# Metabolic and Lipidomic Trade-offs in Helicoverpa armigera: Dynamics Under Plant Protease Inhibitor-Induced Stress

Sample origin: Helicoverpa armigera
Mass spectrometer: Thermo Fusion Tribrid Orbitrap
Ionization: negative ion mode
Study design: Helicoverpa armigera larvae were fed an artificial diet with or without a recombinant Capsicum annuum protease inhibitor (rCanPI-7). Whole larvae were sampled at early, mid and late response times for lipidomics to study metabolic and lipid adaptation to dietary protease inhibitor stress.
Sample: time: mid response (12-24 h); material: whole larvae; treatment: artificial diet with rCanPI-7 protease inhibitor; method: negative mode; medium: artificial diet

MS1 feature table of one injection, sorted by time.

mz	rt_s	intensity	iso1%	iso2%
604.8720	352	4.5e4	-	-
454.1137	352	4.2e4	-	-
299.9191	352	4.1e4	-	-
559.4735	352	4.1e4	50	-
405.1613	352	3.9e4	-	-
285.2436	352	3.9e4	18	-
458.8889	352	3.6e4	-	-
362.9412	352	3.5e4	-	-
455.1126	352	3.5e4	-	-
325.1844	352	3.4e4	20	-
451.1146	352	3.2e4	-	-
329.1526	352	2.9e4	-	-
509.3310	352	2.4e4	-	-
507.3153	352	2.3e4	-	-
390.8920	352	2.0e4	-	-
483.1953	352	2.0e4	-	-
282.8556	352	2.0e4	-	-
294.9536	352	1.9e4	-	-
328.9037	352	1.8e4	-	-
707.4748	352	1.8e4	49	-
695.5222	352	1.8e4	52	-
254.9170	352	1.7e4	-	-
393.8939	352	1.7e4	-	-
619.1707	352	1.6e4	-	-
231.9317	352	1.6e4	-	-
534.1541	352	1.5e4	-	-
711.4070	352	1.5e4	47	-
543.3002	352	1.4e4	-	-
823.1330	352	1.2e4	-	-
779.3947	352	1.2e4	-	-
415.2080	352	1.1e4	-	-
257.0519	352	1.1e4	-	-
921.3930	352	1.1e4	-	-
226.9659	352	1.0e4	-	-
297.1530	352	1.0e4	-	-
318.9472	352	1.0e4	-	-
538.1486	352	1.0e4	-	-
789.5264	352	9.6e3	-	-
310.9310	354	8.9e4	-	-
398.1322	354	8.2e4	15	30
473.2828	354	5.4e4	28	-
390.9014	354	3.9e4	-	-
322.9138	354	3.6e4	-	-
418.8306	354	3.4e4	-	-
609.4745	354	3.3e4	-	-
486.8180	354	3.2e4	-	-
643.4196	354	2.8e4	33	-
554.8055	354	2.6e4	-	-
587.4322	354	2.3e4	44	-
458.8794	354	2.3e4	-	-
526.8763	354	2.3e4	-	-
328.8611	354	2.1e4	-	-
339.2003	354	2.1e4	-	-
622.7930	354	2.1e4	-	-
687.1579	354	1.8e4	-	-
279.2420	354	1.4e4	-	-
427.1639	354	1.4e4	-	-
695.4125	354	1.3e4	-	-
264.9344	354	1.2e4	-	-
545.3853	354	1.2e4	-	-
594.8535	354	1.2e4	-	-
331.1497	354	1.1e4	-	-
983.3602	354	9.8e3	-	-
468.8968	356	8.1e4	9	8
603.1143	356	7.8e4	37	15
557.1087	356	5.5e4	27	-
309.1707	356	5.2e4	21	56
338.1974	356	4.9e4	-	-
513.0639	356	3.9e4	21	-
889.5114	356	3.2e4	73	-
459.1152	356	2.6e4	-	-
535.3561	356	2.1e4	-	-
606.1363	356	1.4e4	-	-
279.2402	356	1.1e4	-	-
755.4384	356	1.1e4	-	-
875.5304	356	1.1e4	-	-
235.9261	356	9.7e3	-	-
415.2856	356	9.6e3	-	-
613.3154	357	6.5e4	38	36
532.3024	357	5.1e4	24	-
642.3962	357	4.9e4	51	-
600.2901	357	3.8e4	31	-
332.9219	357	3.0e4	-	-
668.2777	357	3.0e4	26	-
317.9512	357	2.8e4	36	-
236.1054	357	2.7e4	-	-
736.2650	357	2.5e4	35	-
927.5043	357	2.1e4	49	-
447.1458	357	2.0e4	-	-
691.3316	357	2.0e4	34	-
640.3346	357	1.5e4	-	-
526.8666	357	1.5e4	-	-
354.3014	359	4.5e4	23	-
350.8430	359	3.5e4	-	-
627.4246	359	2.7e4	40	-
489.3046	359	1.8e4	-	-
804.2526	359	1.5e4	-	-
328.1685	359	1.4e4	-	-
438.2079	359	1.2e4	-	-
541.3862	359	9.8e3	-	-
361.1633	361	4.3e4	20	-
254.9265	361	2.7e4	-	-
551.1830	361	1.8e4	-	-
381.1625	361	1.6e4	-	-
891.1202	361	1.2e4	-	-
1006.6449	363	4.5e4	49	17
608.4623	363	2.1e4	-	-
660.3980	363	1.3e4	-	-
790.5261	363	1.2e4	-	-
414.1016	363	1.1e4	-	-
907.5218	363	9.6e3	-	-
615.3906	365	4.0e4	34	-
702.5151	365	1.7e4	-	-
511.3466	365	1.7e4	34	-
1028.6264	365	1.5e4	82	-
602.3057	365	1.2e4	-	-
757.4535	366	4.3e4	53	12
747.4247	366	2.3e4	-	-
534.3180	366	1.4e4	-	-
367.2641	366	1.2e4	-	-
919.4747	368	3.4e4	-	-
711.4485	368	1.7e4	-	-
865.5113	368	1.2e4	74	-
519.3118	368	1.1e4	-	-
490.3305	370	3.1e4	30	-
494.3254	370	1.5e4	-	-
402.3014	372	3.4e4	38	-
701.5118	372	3.0e4	-	-
478.3079	372	1.5e4	-	-
340.2856	372	1.0e4	-	-
719.5221	375	4.0e4	53	-
577.3179	375	2.3e4	30	-
569.3850	375	1.5e4	36	-
645.3058	375	1.1e4	-	-
369.3008	377	1.5e4	-	-
707.3441	377	1.4e4	-	-
492.3460	377	1.2e4	-	-
723.5541	377	1.1e4	70	-
637.4328	377	1.1e4	48	-
461.8815	377	1.0e4	-	-
380.3170	379	6.0e4	22	-
477.3044	379	5.2e4	-	-
599.3956	379	2.4e4	35	-
408.1609	379	2.3e4	-	-
401.9254	379	2.2e4	-	-
921.5373	379	1.2e4	58	-
306.9191	381	8.3e4	-	-
238.9317	381	4.7e4	-	-
565.3749	381	2.2e4	42	-
555.3458	381	1.2e4	-	-
920.4781	382	1.6e4	47	-
364.8777	382	1.6e4	-	-
240.9287	382	1.5e4	-	-
893.5060	382	1.1e4	69	-
529.8690	382	9.7e3	-	-
643.2650	384	2.4e4	31	-
551.3293	385	8.1e4	32	34
675.3355	385	6.5e4	43	-
515.3525	385	2.1e4	-	-
458.8689	385	1.6e4	-	-
506.8614	385	1.2e4	-	-
428.9615	385	1.2e4	-	-
443.8974	385	1.2e4	-	-
579.8727	385	1.1e4	-	-
574.8489	385	1.1e4	-	-
360.9742	385	1.0e4	-	-
469.9129	387	2.8e4	-	-
1009.5892	387	1.3e4	89	-
415.2855	387	1.2e4	-	-
567.2610	387	1.2e4	-	-
432.8652	389	2.1e4	-	-
895.5215	389	1.1e4	78	-
673.8760	389	1.0e4	-	-
496.9493	389	1.0e4	-	-
374.9065	391	9.5e4	-	-
428.3170	391	4.7e4	29	-
376.9036	391	3.5e4	-	-
635.4169	391	3.3e4	42	-
657.8889	391	1.7e4	43	-
587.3604	391	1.5e4	-	-
483.2789	391	1.5e4	-	-
444.8911	392	4.0e4	-	-
504.8645	392	3.3e4	-	-
500.8527	392	2.8e4	-	-
296.8902	392	1.6e4	-	-
502.8497	392	1.5e4	-	-
265.9507	392	1.4e4	-	-
730.8165	392	1.1e4	-	-
390.8807	392	1.1e4	-	-
644.8517	392	1.1e4	-	-
575.8635	392	1.0e4	-	-
368.3169	394	4.2e4	22	-
640.8395	394	2.3e4	-	-
333.9381	394	2.2e4	-	-
786.8436	394	2.1e4	-	-
526.8559	394	2.0e4	-	-
638.8245	394	1.5e4	-	-
771.5009	394	1.4e4	-	-
706.8118	394	1.3e4	-	-
298.8873	394	9.5e3	-	-
604.3640	396	1.0e5	34	-
858.5507	396	7.8e4	52	-
714.8443	396	4.7e4	13	33
718.8561	396	4.1e4	-	-
792.8603	396	3.9e4	20	-
436.8770	396	2.5e4	-	-
537.9006	396	2.5e4	-	-
655.3614	396	2.3e4	30	-
636.8280	396	2.2e4	-	-
850.8192	396	1.7e4	-	-
594.8432	396	1.6e4	-	-
874.5453	396	1.6e4	49	-
699.3568	396	1.3e4	-	-
366.8748	396	1.1e4	-	-
635.2910	396	9.5e3	-	-
669.2810	397	9.5e4	30	-
541.3682	397	6.5e4	32	-
568.8404	397	2.6e4	-	-
619.4220	397	2.1e4	48	-
522.9148	397	1.5e4	-	-
434.8623	397	1.4e4	-	-
776.8148	397	1.3e4	-	-
362.2832	397	1.2e4	-	-
784.8287	397	1.1e4	-	-
527.8714	397	1.1e4	-	-
631.4004	397	9.5e3	-	-
646.8567	399	6.6e4	12	36
782.8317	399	3.0e4	-	-
860.8476	399	2.4e4	-	-
704.8155	399	1.7e4	-	-
854.8308	399	1.3e4	-	-
808.8343	399	1.3e4	-	-
772.8031	399	1.3e4	-	-
662.8294	399	1.1e4	-	-
277.1226	399	1.1e4	-	-
926.5381	399	1.1e4	50	-
372.3120	399	9.8e3	-	-
327.2905	399	9.4e3	-	-
580.8657	401	3.3e4	-	-
308.9162	401	2.9e4	-	-
572.8522	401	2.7e4	-	-
605.8881	401	2.0e4	-	-
708.8273	401	1.8e4	-	-
570.8370	401	1.6e4	-	-
734.8298	401	1.2e4	-	-
928.8350	401	1.2e4	-	-
591.4534	401	1.0e4	-	-
721.5382	403	4.7e4	46	-
367.9065	403	1.7e4	-	-
435.8940	403	1.2e4	-	-
699.4960	403	1.0e4	-	-
596.3935	405	3.6e4	33	-
805.2422	406	4.4e4	45	-
703.5284	406	3.2e4	-	-
550.2821	406	2.9e4	-	-
873.2296	406	2.8e4	41	-
659.2387	406	2.1e4	-	-
1009.2038	406	1.6e4	-	-
465.2836	406	1.5e4	-	-
637.4326	406	1.4e4	-	-
795.2135	406	1.1e4	-	-
669.2671	408	9.7e4	29	-
737.2547	408	6.6e4	32	-
523.2631	408	2.6e4	38	-
941.2170	408	2.5e4	36	-
727.2258	408	1.7e4	-	-
591.2510	408	1.6e4	-	-
863.2003	408	1.3e4	-	-
411.3118	408	1.2e4	-	-
500.3957	410	2.5e4	34	-
591.3210	410	1.5e4	-	-
856.5347	412	2.7e4	44	-
947.5527	412	2.6e4	66	-
551.3052	412	2.6e4	39	-
514.3749	412	1.6e4	-	-
855.5265	412	1.0e4	-	-
776.5148	412	9.6e3	-	-
1020.6605	413	6.5e4	51	-
400.1559	413	6.5e4	20	-
559.3078	413	6.0e4	32	-
371.1532	413	5.7e4	-	-
338.1973	413	4.9e4	35	-
361.1633	413	4.8e4	20	-
433.1128	413	3.4e4	-	-
494.3336	413	3.2e4	28	-
499.3642	413	3.1e4	40	-
711.5063	413	3.0e4	49	-
770.4988	413	2.9e4	-	-
1042.6427	413	2.5e4	55	-
693.4954	413	2.5e4	55	-
236.1054	413	2.4e4	-	-
423.1458	413	2.3e4	-	-
427.1144	413	2.1e4	-	-
695.2828	413	2.0e4	42	-
707.4744	413	1.9e4	35	-
442.1666	413	1.9e4	-	-
691.3496	413	1.9e4	61	-
431.1118	413	1.8e4	-	-
439.8884	413	1.8e4	-	-
769.5006	413	1.7e4	-	-
430.1135	413	1.7e4	-	-
699.4614	413	1.6e4	-	-
367.2467	413	1.5e4	-	-
478.3309	413	1.4e4	-	-
681.4503	413	1.3e4	-	-
945.5385	413	1.3e4	78	-
475.3280	413	1.3e4	-	-
657.4224	413	1.2e4	-	-
310.1740	413	1.2e4	-	-
429.1128	413	1.2e4	-	-
724.4646	413	1.2e4	-	-
726.4802	413	1.1e4	-	-
679.4175	413	1.1e4	-	-
527.1828	413	1.1e4	-	-
435.1151	413	1.1e4	-	-
594.3961	415	5.3e4	36	-
525.3800	415	4.2e4	34	-
709.4904	415	3.6e4	32	-
671.4171	415	3.4e4	52	-
627.2953	415	3.1e4	33	-
353.1639	415	2.9e4	-	-
374.1322	415	2.8e4	-	-
691.4797	415	2.3e4	54	-
381.1615	415	2.2e4	-	-
611.4295	415	2.2e4	45	-
983.5657	415	2.1e4	-	-
993.5950	415	2.1e4	68	-
301.2385	415	2.1e4	-	-
651.3883	415	1.9e4	-	-
1065.6163	415	1.8e4	72	-
371.9010	415	1.7e4	-	-
384.1611	415	1.6e4	-	-
889.5112	415	1.5e4	-	-
763.2705	415	1.5e4	37	-
432.1136	415	1.5e4	-	-
462.3204	415	1.5e4	-	-
510.1542	415	1.2e4	-	-
376.1294	415	1.2e4	-	-
613.3892	415	1.0e4	-	-
323.2204	415	9.8e3	-	-
429.1507	415	9.5e3	-	-
353.2698	417	3.7e4	27	-
763.5369	417	1.7e4	-	-
663.1578	417	1.2e4	-	-
599.3957	419	6.2e4	38	-
1003.4452	421	3.1e4	-	-
527.3377	421	2.0e4	-	-
857.5198	421	1.9e4	62	-
1035.5147	422	9.7e4	65	25
871.5012	422	5.3e4	62	-
943.5182	422	3.3e4	55	-
508.3411	422	3.3e4	26	-
960.5477	422	1.8e4	-	-
875.4807	422	1.7e4	-	-
1015.5471	422	1.1e4	53	-
989.5251	424	2.5e4	73	-
938.5276	426	1.0e5	64	26
943.4723	426	4.7e4	56	-
636.4069	426	4.1e4	45	-
1011.4599	426	2.4e4	59	-
481.3325	426	1.9e4	46	-
649.4805	426	1.9e4	43	-
1079.4468	426	1.6e4	59	-
875.5807	426	1.5e4	-	-
620.4123	426	1.5e4	-	-
533.2348	426	1.5e4	-	-
1147.4343	426	1.4e4	47	-
383.3167	426	1.3e4	-	-
936.5113	426	1.3e4	63	-
513.2893	428	1.0e5	32	-
909.4930	428	4.9e4	53	-
596.3936	428	2.9e4	39	-
922.5318	428	2.6e4	72	-
410.1768	428	1.3e4	-	-
485.2107	428	1.2e4	-	-
860.5664	430	9.8e4	47	-
563.5049	430	6.4e4	35	-
400.1479	430	5.3e4	-	-
397.1688	430	5.0e4	-	-
646.4276	430	4.8e4	48	-
459.1286	430	4.3e4	22	36
265.1480	430	4.1e4	-	-
473.2827	430	3.6e4	31	-
349.2360	430	3.1e4	-	-
456.1293	430	3.0e4	-	-
536.3725	430	2.9e4	-	-
468.1822	430	2.9e4	28	-
379.1795	430	2.8e4	-	-
453.1302	430	2.8e4	-	-
505.3359	430	2.5e4	34	-
457.1275	430	2.5e4	-	-
299.9191	430	2.3e4	-	-
509.3851	430	2.2e4	-	-
757.4326	430	2.2e4	57	-
329.1526	430	2.1e4	-	-
458.1299	430	2.1e4	-	-
463.3798	430	1.9e4	-	-
402.1450	430	1.8e4	-	-
449.1617	430	1.8e4	-	-
311.1687	430	1.8e4	-	-
